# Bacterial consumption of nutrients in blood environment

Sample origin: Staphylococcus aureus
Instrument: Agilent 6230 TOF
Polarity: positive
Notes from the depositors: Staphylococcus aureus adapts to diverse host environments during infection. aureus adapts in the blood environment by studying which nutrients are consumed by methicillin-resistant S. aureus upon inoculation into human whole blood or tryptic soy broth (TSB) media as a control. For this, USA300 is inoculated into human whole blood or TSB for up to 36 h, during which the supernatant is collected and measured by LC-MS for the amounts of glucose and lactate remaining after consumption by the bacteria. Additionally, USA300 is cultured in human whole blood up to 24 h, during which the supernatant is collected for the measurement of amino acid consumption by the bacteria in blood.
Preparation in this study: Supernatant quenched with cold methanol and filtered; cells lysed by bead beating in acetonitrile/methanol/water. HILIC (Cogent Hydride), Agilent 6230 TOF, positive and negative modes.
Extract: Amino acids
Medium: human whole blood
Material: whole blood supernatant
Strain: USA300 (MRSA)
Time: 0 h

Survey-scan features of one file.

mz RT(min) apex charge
272.258 4.61 1.8e4 -
782.063 4.61 1.4e4 -
900.510 4.61 1.0e4 -
78.091 4.63 3.3e4 -
168.116 4.63 1.7e4 -
1155.761 4.63 8.5e3 -
131.962 4.63 8.0e3 -
289.209 4.63 7.7e3 -
817.616 4.66 3.0e4 1
838.512 4.66 2.5e4 1
197.120 4.66 2.4e4 -
781.056 4.66 2.3e4 -
146.981 4.66 2.3e4 -
770.064 4.66 1.3e4 -
730.433 4.66 9.1e3 -
148.125 4.68 1.2e4 -
141.090 4.68 1.0e4 -
916.524 4.68 8.1e3 -
165.102 4.70 1.0e4 -
336.198 4.70 8.8e3 -
369.265 4.70 8.1e3 -
173.032 4.71 1.3e4 -
413.304 4.71 9.8e3 -
439.153 4.71 9.3e3 -
235.144 4.71 8.2e3 -
561.237 4.73 1.5e4 -
881.348 4.73 1.2e4 -
408.333 4.73 1.1e4 -
729.931 4.73 9.3e3 -
318.221 4.73 7.8e3 -
82.034 4.75 3.5e4 -
273.180 4.75 1.1e4 -
289.212 4.75 8.0e3 -
679.307 4.76 2.5e4 1
175.058 4.76 1.1e4 -
791.577 4.76 9.2e3 -
269.112 4.78 2.8e4 -
458.376 4.78 1.0e4 -
417.044 4.80 2.7e4 -
147.103 4.80 2.5e4 -
147.072 4.80 2.2e4 -
300.215 4.80 1.1e4 -
293.176 4.80 9.5e3 -
849.551 4.80 7.7e3 -
169.093 4.81 9.2e3 -
330.242 4.81 8.1e3 -
425.217 4.81 7.7e3 -
407.332 4.83 9.1e3 -
158.965 4.83 8.0e3 -
218.154 4.85 9.0e3 -
564.357 4.85 8.7e3 -
132.002 4.86 1.4e4 -
210.115 4.86 1.1e4 -
108.079 4.86 1.1e4 -
408.365 4.86 9.9e3 -
350.138 4.86 9.8e3 -
80.948 4.86 9.7e3 -
313.057 4.86 9.5e3 -
212.149 4.86 9.3e3 -
125.065 4.86 9.0e3 -
722.503 4.86 8.2e3 -
103.129 4.86 8.1e3 -
65.019 4.88 3.8e4 -
440.229 4.88 2.2e4 -
90.976 4.88 1.9e4 -
232.087 4.88 1.1e4 -
605.146 4.88 1.1e4 -
458.369 4.88 1.0e4 -
489.214 4.90 3.6e4 -
215.068 4.90 2.4e4 -
485.268 4.90 1.5e4 -
833.394 4.90 1.5e4 -
964.469 4.90 1.2e4 -
250.181 4.90 1.1e4 -
507.225 4.90 9.7e3 -
451.281 4.90 7.9e3 -
152.065 4.91 4.4e4 -
190.020 4.91 3.7e4 -
406.333 4.91 3.0e4 1
155.056 4.91 1.6e4 -
99.001 4.91 1.1e4 -
413.297 4.91 9.8e3 -
169.093 4.91 9.2e3 -
565.361 4.91 8.1e3 -
164.090 4.93 3.7e4 -
147.103 4.93 2.2e4 -
1118.470 4.93 1.7e4 1
1096.494 4.93 1.2e4 -
168.114 4.95 1.7e4 -
541.236 4.95 1.2e4 -
279.210 4.95 1.0e4 -
218.149 4.95 8.7e3 -
478.323 4.95 8.4e3 -
368.429 4.96 1.5e4 -
448.341 4.96 1.1e4 -
430.165 4.96 9.1e3 -
421.240 4.96 8.9e3 -
140.077 4.98 3.8e4 -
428.373 4.98 1.2e4 -
336.196 4.98 8.7e3 -
551.366 4.98 8.2e3 -
341.257 4.98 8.1e3 -
147.072 5.00 2.2e4 -
764.555 5.00 8.0e3 -
424.350 5.01 4.3e4 1
400.342 5.01 3.9e4 -
197.122 5.01 2.3e4 -
408.312 5.01 1.4e4 -
411.051 5.01 1.3e4 -
497.254 5.01 9.3e3 -
293.172 5.01 9.0e3 -
352.221 5.01 7.8e3 -
81.988 5.03 1.7e4 -
422.309 5.03 1.1e4 -
401.325 5.03 1.0e4 -
543.164 5.03 8.1e3 -
449.246 5.05 4.3e4 -
832.582 5.05 3.6e4 1
790.576 5.05 1.5e4 -
399.249 5.05 1.4e4 -
521.180 5.05 1.2e4 -
399.197 5.05 1.2e4 -
273.184 5.05 8.9e3 -
280.180 5.05 8.7e3 -
483.269 5.05 8.1e3 -
819.619 5.05 8.0e3 -
463.212 5.06 1.1e4 -
465.238 5.06 1.0e4 -
104.105 5.06 9.9e3 -
311.199 5.06 9.9e3 -
210.054 5.06 8.9e3 -
578.382 5.06 8.8e3 -
296.153 5.06 8.3e3 -
249.065 5.06 8.0e3 -
318.235 5.06 8.0e3 -
553.375 5.08 3.3e4 1
798.540 5.08 3.1e4 1
527.285 5.08 1.2e4 -
300.206 5.08 8.5e3 -
311.130 5.10 2.0e4 -
824.556 5.10 1.9e4 1
834.599 5.10 1.5e4 -
142.094 5.10 1.2e4 -
372.305 5.10 1.1e4 -
215.137 5.10 1.0e4 -
458.366 5.10 1.0e4 -
302.205 5.10 9.5e3 -
370.298 5.10 9.4e3 -
329.285 5.10 7.7e3 -
302.307 5.11 1.8e4 -
843.429 5.11 1.0e4 -
453.310 5.11 9.5e3 -
650.442 5.11 9.0e3 -
586.282 5.11 8.3e3 -
432.278 5.11 8.2e3 -
328.286 5.13 3.0e4 -
312.214 5.13 1.0e4 -
218.208 5.13 8.7e3 -
188.126 5.15 4.6e4 -
350.130 5.15 1.8e4 -
214.255 5.15 1.6e4 -
453.318 5.15 9.4e3 -
285.113 5.15 8.4e3 -
230.249 5.15 8.2e3 -
431.176 5.16 3.6e4 1
719.517 5.16 1.5e4 -
318.182 5.16 1.2e4 -
131.050 5.16 1.1e4 -
103.055 5.16 9.6e3 -
556.363 5.16 9.4e3 -
226.145 5.18 3.7e4 -
768.588 5.18 3.7e4 -
624.375 5.18 3.2e4 1
178.010 5.18 3.0e4 -
212.133 5.18 2.9e4 -
744.587 5.18 2.8e4 1
88.039 5.18 2.5e4 -
227.083 5.18 2.5e4 -
828.537 5.18 1.9e4 1
116.048 5.18 1.7e4 -
177.097 5.18 1.7e4 -
367.156 5.18 1.4e4 -
532.238 5.18 1.4e4 -
202.148 5.18 1.3e4 -
219.041 5.18 1.3e4 -
551.393 5.18 1.1e4 -
107.049 5.18 1.1e4 -
632.201 5.18 1.0e4 -
178.068 5.18 9.2e3 -
466.342 5.18 9.0e3 -
835.601 5.18 8.4e3 -
510.035 5.18 8.1e3 -
136.129 5.18 7.9e3 -
297.065 5.20 2.5e4 -
74.024 5.20 2.5e4 -
333.032 5.20 2.3e4 -
312.118 5.20 2.3e4 -
527.163 5.20 1.9e4 -
526.250 5.20 1.8e4 -
770.599 5.20 1.7e4 1
355.012 5.20 1.7e4 -
370.184 5.20 1.7e4 -
237.112 5.20 1.4e4 -
756.564 5.20 1.2e4 -
344.145 5.20 1.1e4 -
836.606 5.20 1.0e4 -
538.540 5.20 9.0e3 -
273.192 5.20 8.4e3 -
549.084 5.20 8.4e3 3
734.566 5.20 8.2e3 -
209.105 5.21 3.9e4 -
386.177 5.21 3.7e4 -
772.592 5.21 2.1e4 1
742.571 5.21 1.8e4 1
331.168 5.21 1.7e4 -
210.114 5.21 1.7e4 -
715.574 5.21 1.4e4 1
636.426 5.21 1.4e4 -
286.271 5.21 1.2e4 -
302.156 5.21 1.2e4 -
507.231 5.21 1.0e4 -
418.373 5.21 9.5e3 -
436.249 5.21 8.5e3 -
347.166 5.23 1.5e4 -
310.122 5.23 1.4e4 -
1118.470 5.23 1.2e4 -
304.166 5.23 1.1e4 -
229.102 5.23 9.7e3 -
440.228 5.23 9.2e3 -
202.217 5.23 8.4e3 -
313.163 5.23 7.7e3 -
165.057 5.25 3.5e4 -
172.118 5.25 2.9e4 -
220.040 5.25 1.3e4 -
263.090 5.25 1.2e4 -
305.176 5.25 1.2e4 -
696.491 5.25 1.2e4 -
706.261 5.25 9.8e3 -
136.073 5.26 3.4e4 -
136.044 5.26 3.1e4 -
316.246 5.26 2.1e4 -
363.163 5.26 1.5e4 -
347.049 5.26 1.5e4 -
304.162 5.26 1.2e4 -
480.244 5.26 1.1e4 -
288.116 5.26 1.0e4 -
412.187 5.26 8.4e3 -
457.259 5.26 8.2e3 -
473.314 5.26 7.9e3 -
306.195 5.28 2.8e4 -
739.518 5.28 2.7e4 1
262.178 5.28 2.6e4 -
751.571 5.28 1.6e4 1
797.543 5.28 1.5e4 -
285.108 5.28 1.1e4 -
572.374 5.28 1.0e4 -
374.141 5.28 1.0e4 -
119.017 5.28 1.0e4 -
493.283 5.30 3.5e4 1
741.532 5.30 2.7e4 -
193.086 5.30 1.6e4 -
664.458 5.30 1.6e4 -
848.307 5.30 1.1e4 -
542.167 5.30 1.1e4 -
1073.718 5.30 1.1e4 1
512.207 5.30 8.7e3 -
316.143 5.31 3.9e4 -
536.277 5.31 3.2e4 1
61.013 5.31 2.2e4 -
314.227 5.31 1.8e4 -
246.242 5.31 1.7e4 -
711.543 5.31 1.7e4 1
490.228 5.31 1.6e4 -
214.157 5.31 1.4e4 -
695.502 5.31 1.2e4 -
713.507 5.31 1.1e4 -
365.185 5.31 8.2e3 -
56.050 5.33 2.8e4 -
383.047 5.33 1.8e4 -
598.223 5.33 1.6e4 -
550.389 5.33 1.3e4 -
687.544 5.33 1.3e4 -
806.411 5.33 1.0e4 -
697.527 5.35 4.5e4 1
170.044 5.35 4.2e4 -
568.342 5.35 3.8e4 1
361.063 5.35 3.8e4 -
727.572 5.35 3.7e4 1
508.388 5.35 3.6e4 1
794.563 5.35 3.4e4 1
192.027 5.35 3.4e4 -
505.305 5.35 3.3e4 -
220.156 5.35 2.2e4 -
339.084 5.35 1.9e4 -
527.284 5.35 1.7e4 -
400.215 5.35 1.5e4 -
552.080 5.35 1.5e4 -
233.054 5.35 1.4e4 -
197.133 5.35 1.4e4 -
858.249 5.35 1.4e4 -
332.115 5.35 1.3e4 -
267.168 5.35 1.1e4 -
466.240 5.35 1.0e4 -
299.106 5.35 1.0e4 -
668.632 5.35 9.2e3 -
324.213 5.35 9.2e3 -
590.402 5.36 4.1e4 -
265.157 5.36 3.5e4 -
570.355 5.36 2.3e4 -
515.444 5.36 1.9e4 -
798.327 5.36 1.7e4 -
517.420 5.36 1.6e4 -
661.521 5.36 1.4e4 -
717.580 5.36 1.4e4 1
598.322 5.36 1.2e4 -
394.243 5.36 1.2e4 -
757.606 5.36 9.0e3 -
543.259 5.36 8.9e3 -
527.383 5.36 8.0e3 -
529.249 5.38 3.5e4 -
281.153 5.38 3.0e4 -
84.076 5.38 2.2e4 -
591.396 5.38 1.8e4 -
202.121 5.39 3.4e4 -
69.069 5.39 2.3e4 -
480.348 5.39 1.6e4 -
57.058 5.41 3.3e4 -
636.348 5.41 3.2e4 -
312.212 5.41 2.8e4 -
577.235 5.41 2.1e4 -
632.492 5.41 2.0e4 -
273.199 5.41 1.8e4 -
322.189 5.41 1.5e4 -
196.132 5.41 1.3e4 -
260.167 5.43 3.3e4 -
659.350 5.43 3.1e4 -
591.325 5.43 3.1e4 -
655.433 5.43 2.9e4 -
74.060 5.43 2.8e4 -
188.202 5.43 2.6e4 -
270.183 5.43 2.6e4 -
221.100 5.43 2.3e4 -
58.065 5.43 2.1e4 -
144.982 5.43 2.0e4 -
164.126 5.43 2.0e4 -
593.337 5.43 1.9e4 -
346.217 5.43 1.8e4 -
641.413 5.43 1.8e4 -
277.114 5.43 1.7e4 -
576.372 5.43 1.7e4 -
431.252 5.43 1.5e4 -
158.148 5.43 1.2e4 -
660.362 5.43 1.2e4 -
473.108 5.43 1.1e4 -
399.258 5.44 4.5e4 -
398.204 5.44 4.4e4 -
658.329 5.44 4.0e4 -
129.066 5.44 3.9e4 -
562.313 5.44 3.6e4 1
366.183 5.44 3.4e4 -
626.289 5.44 3.4e4 -
145.097 5.44 3.3e4 -
465.249 5.44 3.2e4 -
205.120 5.44 3.1e4 -
283.133 5.44 2.8e4 -
269.117 5.44 2.7e4 -
927.447 5.44 2.5e4 1
671.400 5.44 2.5e4 -
316.204 5.44 2.5e4 -
596.304 5.44 2.1e4 -
256.176 5.44 1.9e4 -
318.188 5.44 1.8e4 -
642.271 5.44 1.8e4 -
519.237 5.44 1.6e4 -
447.261 5.44 1.5e4 -
479.262 5.44 1.4e4 -
402.255 5.44 1.3e4 -
397.217 5.44 1.1e4 -
390.196 5.44 1.1e4 -
423.226 5.46 4.8e4 -
681.332 5.46 4.6e4 1
147.078 5.46 4.1e4 -
289.050 5.46 3.9e4 -
694.410 5.46 3.0e4 -
471.228 5.46 2.8e4 -
495.260 5.46 2.7e4 -
382.187 5.46 2.5e4 -
453.225 5.46 2.3e4 -
477.268 5.46 2.3e4 -
1024.546 5.46 2.2e4 -
282.148 5.46 2.2e4 -
291.051 5.46 2.0e4 -
451.264 5.46 2.0e4 -
756.421 5.46 1.9e4 -
259.158 5.46 1.8e4 -
437.242 5.46 1.7e4 -
481.256 5.46 1.6e4 -
541.234 5.46 1.5e4 -
250.228 5.46 1.4e4 -
624.341 5.46 1.4e4 -
